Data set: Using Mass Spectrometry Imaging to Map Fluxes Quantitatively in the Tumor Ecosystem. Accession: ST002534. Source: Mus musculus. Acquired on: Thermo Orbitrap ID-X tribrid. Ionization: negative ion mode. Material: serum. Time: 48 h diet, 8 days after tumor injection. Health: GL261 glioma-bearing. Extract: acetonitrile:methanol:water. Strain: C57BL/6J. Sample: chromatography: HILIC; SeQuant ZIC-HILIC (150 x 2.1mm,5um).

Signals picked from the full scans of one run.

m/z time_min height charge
274.139 7.68 7.2e3 -
255.240 7.68 5.1e3 -
256.903 7.68 3.9e3 -
316.895 7.68 3.7e3 -
205.831 7.68 3.5e3 -
154.965 7.68 3.3e3 -
150.002 7.68 3.1e3 -
124.040 7.68 3.0e3 -
157.123 7.71 1.1e5 1
93.001 7.71 9.6e4 -
91.039 7.71 4.8e3 -
98.955 7.71 3.7e3 -
430.992 7.71 3.3e3 -
368.058 7.75 1.5e4 -
480.999 7.75 6.2e3 -
134.865 7.75 3.9e3 -
482.002 7.75 3.7e3 -
122.967 7.75 3.6e3 -
373.075 7.75 3.5e3 -
372.071 7.75 3.5e3 -
483.006 7.75 3.2e3 -
96.961 7.79 1.2e5 -
425.081 7.79 1.2e5 1
93.002 7.79 9.0e4 -
427.088 7.79 6.3e4 -
428.091 7.79 4.3e4 -
429.094 7.79 2.2e4 -
370.065 7.79 1.2e4 -
430.097 7.79 1.2e4 1
89.025 7.79 9.0e3 -
369.062 7.79 8.7e3 -
78.960 7.79 8.5e3 -
447.062 7.79 8.3e3 -
371.068 7.79 7.8e3 -
115.040 7.79 5.3e3 -
185.155 7.79 4.9e3 -
115.077 7.79 4.3e3 -
469.045 7.79 4.3e3 -
168.981 7.79 3.2e3 -
523.057 7.79 3.1e3 -
